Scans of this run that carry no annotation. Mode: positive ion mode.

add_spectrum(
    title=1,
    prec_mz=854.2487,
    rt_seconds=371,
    mz_array=np.array([355.070, 356.070, 357.069, 358.071, 372.102, 373.099, 431.084, 447.117, 819.212, 854.246]),
    intensity_array=np.array([8, 8, 17, 7, 6, 12, 6, 7, 14, 100])
)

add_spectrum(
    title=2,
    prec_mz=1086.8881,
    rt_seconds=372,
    mz_array=np.array([184.073, 680.513, 717.556, 717.590, 739.556, 739.573, 740.580]),
    intensity_array=np.array([30, 12, 6, 100, 18, 12, 12])
)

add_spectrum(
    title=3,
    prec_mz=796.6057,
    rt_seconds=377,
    mz_array=np.array([262.051, 327.292, 579.533, 580.538, 779.566, 796.601]),
    intensity_array=np.array([7, 3, 100, 21, 4, 94])
)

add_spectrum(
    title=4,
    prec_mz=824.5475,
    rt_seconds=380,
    mz_array=np.array([554.214, 556.505, 680.497, 737.444, 739.570, 824.544]),
    intensity_array=np.array([13, 8, 21, 6, 76, 100])
)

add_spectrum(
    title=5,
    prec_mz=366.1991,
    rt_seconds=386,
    mz_array=np.array([88.114, 201.047, 279.093, 366.195]),
    intensity_array=np.array([37, 13, 100, 25])
)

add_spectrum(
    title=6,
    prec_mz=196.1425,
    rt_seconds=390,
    mz_array=np.array([112.051, 113.953, 136.072, 137.105, 151.089, 154.099, 154.977, 179.090, 179.107, 196.145]),
    intensity_array=np.array([29, 33, 11, 26, 7, 59, 31, 13, 13, 100])
)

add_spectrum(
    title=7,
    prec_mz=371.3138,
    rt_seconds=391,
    mz_array=np.array([59.063, 88.113, 107.085, 111.044, 129.057, 241.187, 267.003, 268.263, 353.255, 371.313]),
    intensity_array=np.array([100, 26, 8, 19, 32, 14, 15, 12, 14, 54])
)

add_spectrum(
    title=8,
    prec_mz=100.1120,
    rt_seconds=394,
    mz_array=np.array([53.041, 55.057, 83.087, 100.114]),
    intensity_array=np.array([4, 100, 85, 94])
)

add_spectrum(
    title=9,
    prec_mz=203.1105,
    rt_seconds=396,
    mz_array=np.array([82.998, 98.102, 101.008, 101.951, 102.090, 102.128, 143.024, 143.056, 143.083, 203.114]),
    intensity_array=np.array([100, 13, 56, 14, 25, 33, 19, 95, 22, 65])
)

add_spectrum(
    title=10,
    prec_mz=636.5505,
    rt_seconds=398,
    mz_array=np.array([88.113, 391.283, 414.283, 549.322, 636.559]),
    intensity_array=np.array([28, 2, 4, 1, 100])
)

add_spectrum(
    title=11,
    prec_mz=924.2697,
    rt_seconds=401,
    mz_array=np.array([266.999, 281.051, 341.017, 355.070, 371.101, 429.088, 445.120, 503.104, 889.232, 924.267]),
    intensity_array=np.array([4, 8, 12, 33, 31, 27, 20, 5, 17, 100])
)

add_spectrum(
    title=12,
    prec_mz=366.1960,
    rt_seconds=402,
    mz_array=np.array([88.113, 201.045, 279.095, 283.176, 305.947, 324.189]),
    intensity_array=np.array([38, 15, 100, 4, 4, 3])
)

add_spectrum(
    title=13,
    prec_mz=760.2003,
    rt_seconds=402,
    mz_array=np.array([223.063, 266.998, 281.052, 297.083, 341.018, 355.070, 371.101, 429.087, 445.120, 760.200]),
    intensity_array=np.array([6, 8, 11, 3, 14, 50, 53, 21, 21, 100])
)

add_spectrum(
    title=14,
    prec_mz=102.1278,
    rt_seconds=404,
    mz_array=np.array([58.068, 60.048, 60.084, 74.099, 102.130]),
    intensity_array=np.array([3, 46, 36, 1, 100])
)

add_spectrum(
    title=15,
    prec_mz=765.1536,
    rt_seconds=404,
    mz_array=np.array([357.063, 358.064, 373.104, 374.097, 375.092, 376.105, 432.084, 579.535, 580.537, 765.160]),
    intensity_array=np.array([3, 4, 4, 4, 2, 2, 4, 16, 38, 100])
)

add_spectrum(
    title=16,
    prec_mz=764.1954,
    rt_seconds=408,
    mz_array=np.array([355.070, 357.069, 358.067, 371.101, 372.103, 373.100, 374.097, 375.094, 579.534, 764.195]),
    intensity_array=np.array([4, 9, 3, 5, 4, 9, 4, 4, 100, 57])
)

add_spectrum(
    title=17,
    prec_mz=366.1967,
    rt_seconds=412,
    mz_array=np.array([88.112, 201.045, 279.093, 306.154, 366.199]),
    intensity_array=np.array([24, 16, 100, 4, 38])
)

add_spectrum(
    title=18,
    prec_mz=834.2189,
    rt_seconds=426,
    mz_array=np.array([223.064, 267.000, 281.049, 297.083, 341.016, 355.069, 371.101, 429.092, 445.118, 834.218]),
    intensity_array=np.array([3, 5, 10, 2, 9, 29, 32, 15, 18, 100])
)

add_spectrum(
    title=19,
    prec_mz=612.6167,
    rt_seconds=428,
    mz_array=np.array([59.063, 264.268, 265.270, 293.176, 505.513, 534.506, 535.528, 536.525, 552.530, 553.540]),
    intensity_array=np.array([53, 32, 29, 8, 10, 8, 100, 13, 9, 30])
)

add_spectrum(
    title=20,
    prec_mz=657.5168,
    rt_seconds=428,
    mz_array=np.array([282.022, 574.511, 575.522, 592.362, 592.382, 616.449, 657.523]),
    intensity_array=np.array([3, 9, 100, 6, 8, 8, 33])
)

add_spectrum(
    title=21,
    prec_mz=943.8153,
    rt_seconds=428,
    mz_array=np.array([264.268, 265.271, 282.282, 516.508, 517.515, 534.524, 535.528, 552.531, 553.537]),
    intensity_array=np.array([20, 7, 5, 7, 9, 64, 100, 24, 39])
)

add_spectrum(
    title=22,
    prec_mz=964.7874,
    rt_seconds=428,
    mz_array=np.array([413.266, 574.517, 964.793]),
    intensity_array=np.array([18, 100, 50])
)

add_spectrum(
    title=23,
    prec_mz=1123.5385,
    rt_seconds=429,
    mz_array=np.array([571.517, 574.505, 673.500, 762.597, 785.588, 847.275, 847.300, 847.766, 847.796, 1123.530]),
    intensity_array=np.array([12, 7, 5, 9, 4, 35, 12, 99, 25, 100])
)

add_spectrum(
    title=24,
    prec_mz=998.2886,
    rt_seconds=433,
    mz_array=np.array([281.051, 341.018, 355.070, 371.101, 429.089, 445.120, 503.107, 519.138, 963.251, 998.285]),
    intensity_array=np.array([10, 11, 29, 32, 25, 21, 13, 4, 20, 100])
)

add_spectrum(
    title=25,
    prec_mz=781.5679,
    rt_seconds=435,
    mz_array=np.array([492.336, 492.360, 579.505, 579.534, 646.451, 654.281, 722.544, 762.575, 781.571]),
    intensity_array=np.array([16, 4, 2, 1, 7, 4, 3, 4, 100])
)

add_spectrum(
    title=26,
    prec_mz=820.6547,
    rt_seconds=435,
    mz_array=np.array([184.073, 762.598, 820.651]),
    intensity_array=np.array([13, 100, 21])
)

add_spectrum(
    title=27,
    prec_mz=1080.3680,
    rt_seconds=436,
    mz_array=np.array([100.112, 100.118, 371.092, 579.534, 720.558, 784.575, 1080.355]),
    intensity_array=np.array([5, 2, 2, 41, 48, 23, 100])
)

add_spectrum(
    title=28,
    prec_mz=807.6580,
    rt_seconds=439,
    mz_array=np.array([579.534, 720.553, 807.655]),
    intensity_array=np.array([100, 65, 68])
)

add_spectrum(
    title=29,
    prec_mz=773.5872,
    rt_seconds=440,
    mz_array=np.array([184.073, 492.347, 579.535, 601.516, 725.508, 762.599, 773.588]),
    intensity_array=np.array([14, 6, 8, 9, 16, 100, 31])
)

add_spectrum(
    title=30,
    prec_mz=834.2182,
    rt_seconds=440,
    mz_array=np.array([223.064, 266.999, 281.050, 297.082, 341.019, 355.070, 371.101, 429.087, 445.120, 834.218]),
    intensity_array=np.array([4, 4, 8, 3, 9, 34, 38, 15, 19, 100])
)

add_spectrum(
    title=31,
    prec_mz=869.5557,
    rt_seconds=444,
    mz_array=np.array([601.515, 725.507, 784.580, 869.558]),
    intensity_array=np.array([6, 11, 67, 100])
)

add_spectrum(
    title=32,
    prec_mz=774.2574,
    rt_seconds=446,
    mz_array=np.array([184.073, 355.069, 371.098, 429.088, 445.117, 725.514, 762.602, 763.601, 764.515, 774.250]),
    intensity_array=np.array([28, 38, 29, 14, 20, 12, 83, 100, 20, 98])
)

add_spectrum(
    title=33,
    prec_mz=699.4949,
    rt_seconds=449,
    mz_array=np.array([579.533, 601.516, 697.259, 699.491]),
    intensity_array=np.array([17, 22, 1, 100])
)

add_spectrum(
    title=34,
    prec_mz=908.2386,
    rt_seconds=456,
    mz_array=np.array([266.999, 281.050, 341.018, 355.068, 371.099, 429.083, 445.119, 503.102, 813.369, 908.234]),
    intensity_array=np.array([3, 7, 7, 19, 20, 8, 14, 3, 3, 100])
)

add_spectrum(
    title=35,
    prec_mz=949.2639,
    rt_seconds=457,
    mz_array=np.array([59.064, 685.425, 784.576, 889.196, 913.401, 949.271]),
    intensity_array=np.array([14, 22, 6, 25, 6, 100])
)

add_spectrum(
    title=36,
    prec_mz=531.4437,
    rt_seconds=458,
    mz_array=np.array([57.074, 88.111, 221.156, 261.162, 513.222, 531.437]),
    intensity_array=np.array([6, 3, 12, 18, 19, 100])
)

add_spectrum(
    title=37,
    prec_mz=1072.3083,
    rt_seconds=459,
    mz_array=np.array([281.050, 341.017, 355.069, 371.101, 429.087, 445.119, 503.105, 519.138, 1037.267, 1072.303]),
    intensity_array=np.array([7, 7, 24, 24, 17, 18, 9, 4, 19, 100])
)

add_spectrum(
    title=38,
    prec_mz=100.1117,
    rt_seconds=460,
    mz_array=np.array([53.041, 55.057, 83.087, 100.114]),
    intensity_array=np.array([3, 100, 79, 85])
)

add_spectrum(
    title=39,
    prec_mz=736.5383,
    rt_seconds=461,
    mz_array=np.array([74.098, 179.000, 358.968, 431.267, 431.286, 579.536, 611.255, 701.546, 701.588, 736.543]),
    intensity_array=np.array([5, 1, 6, 2, 1, 2, 7, 2, 7, 100])
)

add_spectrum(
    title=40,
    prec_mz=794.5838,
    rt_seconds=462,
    mz_array=np.array([86.099, 132.138, 699.251, 759.390, 794.583]),
    intensity_array=np.array([1, 40, 5, 11, 100])
)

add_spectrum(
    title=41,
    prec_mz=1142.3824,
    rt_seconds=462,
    mz_array=np.array([88.115, 785.599, 885.267, 1082.315, 1107.316]),
    intensity_array=np.array([47, 17, 45, 20, 100])
)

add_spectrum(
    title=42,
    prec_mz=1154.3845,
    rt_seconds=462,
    mz_array=np.array([100.111, 1094.345, 1094.543, 1110.432, 1154.371]),
    intensity_array=np.array([4, 5, 6, 2, 100])
)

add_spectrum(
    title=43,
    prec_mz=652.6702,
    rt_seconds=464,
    mz_array=np.array([88.113, 297.274, 297.290, 311.292, 535.528, 565.543, 565.565, 634.736, 635.424, 652.670]),
    intensity_array=np.array([29, 3, 3, 6, 5, 3, 12, 3, 4, 100])
)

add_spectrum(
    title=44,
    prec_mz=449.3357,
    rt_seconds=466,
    mz_array=np.array([59.063, 449.339]),
    intensity_array=np.array([62, 100])
)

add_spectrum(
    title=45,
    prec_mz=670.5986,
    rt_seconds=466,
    mz_array=np.array([88.113, 397.291, 537.496, 551.505, 574.798, 670.597]),
    intensity_array=np.array([43, 7, 2, 19, 10, 100])
)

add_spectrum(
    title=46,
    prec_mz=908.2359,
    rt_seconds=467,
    mz_array=np.array([266.999, 281.051, 341.018, 355.071, 371.102, 429.090, 445.121, 503.108, 519.139, 908.239]),
    intensity_array=np.array([4, 8, 9, 26, 29, 14, 19, 3, 4, 100])
)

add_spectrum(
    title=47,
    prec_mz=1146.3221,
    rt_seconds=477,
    mz_array=np.array([281.051, 341.018, 355.070, 371.101, 429.089, 445.119, 503.106, 519.138, 1111.284, 1146.324]),
    intensity_array=np.array([4, 4, 14, 13, 12, 10, 4, 2, 12, 100])
)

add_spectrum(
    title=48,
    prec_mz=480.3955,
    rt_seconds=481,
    mz_array=np.array([88.113, 89.116, 90.118, 420.200, 480.394]),
    intensity_array=np.array([83, 32, 4, 3, 100])
)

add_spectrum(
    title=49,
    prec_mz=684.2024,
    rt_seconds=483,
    mz_array=np.array([147.065, 207.032, 221.084, 266.998, 281.051, 341.018, 355.069, 400.984, 429.088, 684.201]),
    intensity_array=np.array([2, 4, 6, 3, 4, 24, 16, 3, 36, 100])
)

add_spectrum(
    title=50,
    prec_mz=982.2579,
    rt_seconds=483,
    mz_array=np.array([267.003, 281.050, 341.018, 355.067, 371.101, 429.088, 445.122, 503.108, 595.133, 982.251]),
    intensity_array=np.array([2, 4, 6, 17, 21, 9, 13, 1, 2, 100])
)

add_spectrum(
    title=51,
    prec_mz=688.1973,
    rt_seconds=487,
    mz_array=np.array([341.020, 343.015, 345.012, 357.067, 430.092, 431.087, 432.084, 433.083, 503.308, 688.198]),
    intensity_array=np.array([3, 6, 3, 4, 3, 12, 6, 6, 4, 100])
)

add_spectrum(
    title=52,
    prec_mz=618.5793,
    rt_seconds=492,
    mz_array=np.array([88.077, 88.113, 618.571]),
    intensity_array=np.array([13, 54, 100])
)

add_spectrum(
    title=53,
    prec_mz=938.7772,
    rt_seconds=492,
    mz_array=np.array([149.024, 167.030, 261.149, 279.157, 391.283, 419.354, 475.414, 531.474, 548.507, 938.775]),
    intensity_array=np.array([16, 4, 5, 9, 100, 22, 36, 9, 54, 39])
)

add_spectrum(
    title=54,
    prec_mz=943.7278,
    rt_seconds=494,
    mz_array=np.array([413.266, 553.457, 943.732]),
    intensity_array=np.array([100, 30, 58])
)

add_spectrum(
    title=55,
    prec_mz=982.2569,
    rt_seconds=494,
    mz_array=np.array([266.998, 281.051, 341.018, 355.070, 371.101, 429.089, 445.120, 503.108, 519.139, 982.256]),
    intensity_array=np.array([2, 6, 6, 20, 23, 10, 15, 2, 3, 100])
)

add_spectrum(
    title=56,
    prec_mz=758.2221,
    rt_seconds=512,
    mz_array=np.array([147.065, 221.084, 281.051, 326.966, 341.018, 355.070, 415.037, 429.088, 503.107, 758.221]),
    intensity_array=np.array([2, 4, 21, 2, 10, 7, 7, 11, 16, 100])
)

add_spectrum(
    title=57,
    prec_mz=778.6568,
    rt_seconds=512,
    mz_array=np.array([221.048, 461.292, 473.330, 489.324, 579.531, 713.576, 725.607, 743.621, 761.639, 778.657]),
    intensity_array=np.array([17, 6, 28, 3, 5, 3, 11, 85, 8, 100])
)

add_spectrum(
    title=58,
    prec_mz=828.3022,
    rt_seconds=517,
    mz_array=np.array([88.080, 88.114, 407.203, 793.558, 828.302]),
    intensity_array=np.array([2, 30, 3, 6, 100])
)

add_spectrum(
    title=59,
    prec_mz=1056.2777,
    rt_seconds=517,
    mz_array=np.array([266.998, 281.049, 341.017, 355.069, 371.100, 429.087, 445.118, 503.107, 519.137, 1056.274]),
    intensity_array=np.array([2, 4, 5, 15, 18, 9, 12, 2, 2, 100])
)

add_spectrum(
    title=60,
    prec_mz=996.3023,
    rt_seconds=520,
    mz_array=np.array([267.000, 281.052, 341.018, 355.070, 371.100, 429.087, 445.119, 503.103, 519.136, 996.305]),
    intensity_array=np.array([2, 5, 6, 16, 23, 11, 17, 3, 3, 100])
)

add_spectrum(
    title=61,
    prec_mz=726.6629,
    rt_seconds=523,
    mz_array=np.array([88.113, 335.120, 336.123, 551.495, 563.568, 685.433, 726.657]),
    intensity_array=np.array([27, 2, 1, 1, 2, 2, 100])
)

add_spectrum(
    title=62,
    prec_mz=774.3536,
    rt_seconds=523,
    mz_array=np.array([136.044, 221.085, 355.077, 429.076, 504.239, 711.878, 714.069, 715.415, 715.426, 774.354]),
    intensity_array=np.array([2, 3, 2, 1, 2, 1, 5, 1, 3, 100])
)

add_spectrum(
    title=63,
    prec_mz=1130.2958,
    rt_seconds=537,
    mz_array=np.array([266.998, 281.050, 341.016, 355.069, 371.100, 429.087, 445.118, 503.104, 519.136, 1130.289]),
    intensity_array=np.array([1, 3, 4, 11, 16, 7, 11, 2, 2, 100])
)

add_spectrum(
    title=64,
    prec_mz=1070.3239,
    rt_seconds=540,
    mz_array=np.array([266.998, 281.050, 341.017, 355.070, 371.101, 429.087, 445.119, 503.106, 519.135, 1070.326]),
    intensity_array=np.array([1, 3, 5, 14, 17, 8, 13, 2, 3, 100])
)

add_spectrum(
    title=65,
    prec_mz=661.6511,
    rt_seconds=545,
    mz_array=np.array([346.336, 360.352, 626.611, 661.648]),
    intensity_array=np.array([7, 8, 100, 12])
)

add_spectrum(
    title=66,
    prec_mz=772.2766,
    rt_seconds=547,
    mz_array=np.array([147.065, 207.029, 221.085, 281.050, 295.103, 369.122, 443.142, 690.577, 755.236, 772.271]),
    intensity_array=np.array([5, 8, 20, 5, 15, 15, 4, 5, 5, 100])
)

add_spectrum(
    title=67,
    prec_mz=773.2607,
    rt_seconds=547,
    mz_array=np.array([221.083, 281.049, 295.113, 296.101, 369.122, 370.123, 612.878, 711.122, 756.248, 773.272]),
    intensity_array=np.array([15, 6, 4, 5, 12, 11, 15, 4, 4, 100])
)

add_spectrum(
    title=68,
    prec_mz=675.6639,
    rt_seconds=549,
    mz_array=np.array([360.353, 640.627, 675.666]),
    intensity_array=np.array([25, 100, 10])
)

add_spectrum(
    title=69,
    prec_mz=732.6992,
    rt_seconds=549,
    mz_array=np.array([88.113, 133.086, 337.239, 547.330, 640.628, 641.632, 696.588, 715.513, 730.350, 732.700]),
    intensity_array=np.array([14, 1, 1, 6, 1, 1, 2, 2, 1, 100])
)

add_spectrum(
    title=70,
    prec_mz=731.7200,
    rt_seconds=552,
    mz_array=np.array([74.065, 74.098, 102.127, 341.270, 360.355, 640.628, 644.623, 658.640, 731.724]),
    intensity_array=np.array([2, 15, 1, 2, 2, 33, 1, 5, 100])
)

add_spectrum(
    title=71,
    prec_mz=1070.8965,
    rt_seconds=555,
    mz_array=np.array([413.265, 680.620, 1070.897]),
    intensity_array=np.array([89, 100, 77])
)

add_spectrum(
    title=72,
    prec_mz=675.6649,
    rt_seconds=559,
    mz_array=np.array([360.352, 640.628, 675.665]),
    intensity_array=np.array([14, 100, 11])
)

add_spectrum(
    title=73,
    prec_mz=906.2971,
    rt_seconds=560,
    mz_array=np.array([207.032, 221.084, 281.051, 295.102, 341.017, 355.070, 415.036, 429.088, 503.107, 889.229]),
    intensity_array=np.array([7, 21, 25, 9, 30, 70, 7, 100, 11, 8])
)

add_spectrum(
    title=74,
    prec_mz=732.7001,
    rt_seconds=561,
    mz_array=np.array([88.113, 133.086, 308.286, 367.337, 459.281, 547.334, 714.716, 715.504, 715.519, 732.699]),
    intensity_array=np.array([14, 3, 1, 2, 1, 12, 2, 1, 2, 100])
)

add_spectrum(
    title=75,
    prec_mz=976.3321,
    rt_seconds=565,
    mz_array=np.array([88.079, 88.112, 911.470, 911.497, 913.422, 916.448, 976.333]),
    intensity_array=np.array([1, 17, 4, 4, 1, 1, 100])
)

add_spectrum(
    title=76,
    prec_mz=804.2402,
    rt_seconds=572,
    mz_array=np.array([281.049, 355.070, 371.102, 413.267, 414.269, 429.092, 445.119, 499.682, 500.691, 804.234]),
    intensity_array=np.array([23, 49, 54, 100, 86, 24, 24, 13, 15, 70])
)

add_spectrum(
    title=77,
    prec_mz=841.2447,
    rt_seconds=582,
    mz_array=np.array([223.063, 266.999, 281.051, 297.082, 341.017, 355.069, 371.101, 429.089, 445.123, 841.243]),
    intensity_array=np.array([12, 10, 30, 12, 22, 72, 65, 34, 30, 100])
)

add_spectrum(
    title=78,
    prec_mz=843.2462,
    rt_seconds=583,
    mz_array=np.array([281.053, 355.068, 356.070, 357.069, 371.103, 372.101, 373.100, 429.090, 445.124, 843.242]),
    intensity_array=np.array([23, 49, 36, 20, 36, 19, 17, 17, 18, 100])
)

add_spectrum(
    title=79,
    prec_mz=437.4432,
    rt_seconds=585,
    mz_array=np.array([88.112, 149.022, 150.027, 256.965, 280.162, 350.343, 377.206, 391.289, 392.289, 437.447]),
    intensity_array=np.array([100, 32, 17, 13, 6, 22, 16, 8, 48, 67])
)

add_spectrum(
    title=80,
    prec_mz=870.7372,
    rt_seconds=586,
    mz_array=np.array([425.326, 439.341, 453.359, 467.372, 523.471, 537.485, 551.501, 669.587, 785.592, 870.737]),
    intensity_array=np.array([4, 3, 2, 3, 13, 2, 12, 1, 2, 100])
)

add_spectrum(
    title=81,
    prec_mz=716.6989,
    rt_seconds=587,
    mz_array=np.array([59.065, 88.114, 328.948, 356.979, 397.233, 445.196, 446.218, 609.259, 699.597, 716.696]),
    intensity_array=np.array([4, 2, 2, 3, 2, 2, 4, 4, 6, 100])
)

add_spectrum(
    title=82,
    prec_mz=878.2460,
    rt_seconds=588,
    mz_array=np.array([223.064, 267.000, 281.051, 297.081, 341.018, 355.069, 371.101, 429.090, 445.117, 878.252]),
    intensity_array=np.array([11, 12, 33, 10, 25, 87, 68, 37, 35, 100])
)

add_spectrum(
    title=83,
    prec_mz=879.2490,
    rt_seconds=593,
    mz_array=np.array([281.051, 341.017, 355.070, 356.069, 371.101, 372.103, 429.088, 445.119, 819.434, 879.254]),
    intensity_array=np.array([20, 14, 47, 14, 32, 12, 16, 16, 17, 100])
)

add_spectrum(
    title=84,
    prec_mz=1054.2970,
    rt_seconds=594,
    mz_array=np.array([221.084, 281.051, 341.018, 355.070, 415.037, 429.088, 503.107, 577.125, 1037.270, 1054.293]),
    intensity_array=np.array([6, 10, 4, 20, 3, 12, 11, 3, 4, 100])
)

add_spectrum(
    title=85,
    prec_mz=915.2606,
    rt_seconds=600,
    mz_array=np.array([266.999, 281.050, 297.082, 341.018, 355.070, 371.100, 429.088, 445.119, 503.106, 915.262]),
    intensity_array=np.array([9, 24, 8, 19, 63, 51, 30, 26, 7, 100])
)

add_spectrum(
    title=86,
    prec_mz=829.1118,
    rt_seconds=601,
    mz_array=np.array([88.113, 577.846, 659.926, 659.947, 731.567, 742.006, 768.944, 794.045, 798.994, 829.114]),
    intensity_array=np.array([23, 2, 1, 2, 1, 40, 1, 1, 2, 100])
)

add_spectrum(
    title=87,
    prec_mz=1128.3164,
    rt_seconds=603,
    mz_array=np.array([221.084, 281.051, 295.103, 341.018, 355.070, 429.088, 503.108, 577.126, 1111.290, 1128.314]),
    intensity_array=np.array([3, 4, 1, 2, 10, 12, 4, 1, 3, 100])
)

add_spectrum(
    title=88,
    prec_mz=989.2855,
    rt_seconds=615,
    mz_array=np.array([281.049, 341.018, 355.071, 371.100, 429.089, 445.122, 503.105, 904.253, 907.283, 989.281]),
    intensity_array=np.array([11, 12, 35, 26, 18, 12, 8, 6, 31, 100])
)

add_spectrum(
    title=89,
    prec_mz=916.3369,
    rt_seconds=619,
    mz_array=np.array([610.871, 611.877, 612.884, 613.889, 614.894, 916.337]),
    intensity_array=np.array([4, 42, 36, 14, 2, 100])
)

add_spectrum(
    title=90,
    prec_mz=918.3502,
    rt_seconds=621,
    mz_array=np.array([612.887, 613.892, 614.898, 918.351]),
    intensity_array=np.array([13, 80, 13, 100])
)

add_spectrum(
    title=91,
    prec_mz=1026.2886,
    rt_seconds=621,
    mz_array=np.array([355.070, 371.100, 429.099, 445.119, 613.892, 920.282, 924.321, 925.316, 941.292, 1026.281]),
    intensity_array=np.array([34, 30, 14, 15, 27, 17, 13, 56, 15, 100])
)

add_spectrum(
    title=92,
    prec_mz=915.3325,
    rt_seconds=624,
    mz_array=np.array([609.866, 610.872, 611.879, 612.885, 613.891, 614.894, 915.331]),
    intensity_array=np.array([7, 55, 56, 39, 17, 3, 100])
)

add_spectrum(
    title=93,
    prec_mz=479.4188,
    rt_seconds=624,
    mz_array=np.array([88.113, 89.116]),
    intensity_array=np.array([100, 25])
)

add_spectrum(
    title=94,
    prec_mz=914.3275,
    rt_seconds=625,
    mz_array=np.array([608.858, 609.864, 610.871, 611.877, 612.883, 613.889, 614.890, 914.323]),
    intensity_array=np.array([5, 48, 53, 43, 26, 11, 2, 100])
)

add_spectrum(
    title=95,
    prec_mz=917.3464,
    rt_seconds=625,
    mz_array=np.array([611.878, 612.882, 613.889, 614.894, 917.341]),
    intensity_array=np.array([23, 94, 72, 16, 100])
)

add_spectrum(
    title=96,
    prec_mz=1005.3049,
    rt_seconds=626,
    mz_array=np.array([920.282, 923.304, 1005.297]),
    intensity_array=np.array([26, 100, 87])
)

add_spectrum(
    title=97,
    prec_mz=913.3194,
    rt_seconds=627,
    mz_array=np.array([607.851, 608.859, 609.866, 610.873, 611.877, 612.885, 613.891, 913.318]),
    intensity_array=np.array([2, 24, 30, 25, 16, 10, 4, 100])
)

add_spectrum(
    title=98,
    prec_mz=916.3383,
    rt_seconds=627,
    mz_array=np.array([610.871, 611.878, 612.885, 613.891, 614.894, 916.338]),
    intensity_array=np.array([6, 53, 49, 21, 2, 100])
)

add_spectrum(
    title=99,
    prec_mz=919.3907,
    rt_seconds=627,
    mz_array=np.array([612.886, 613.891, 614.893, 615.898]),
    intensity_array=np.array([6, 67, 100, 12])
)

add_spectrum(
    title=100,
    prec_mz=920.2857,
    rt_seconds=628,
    mz_array=np.array([613.892, 614.896, 615.899, 616.900]),
    intensity_array=np.array([34, 86, 100, 5])
)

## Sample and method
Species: Rattus norvegicus
Run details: method: RP LC-QTOF; material: lipid standards
Project: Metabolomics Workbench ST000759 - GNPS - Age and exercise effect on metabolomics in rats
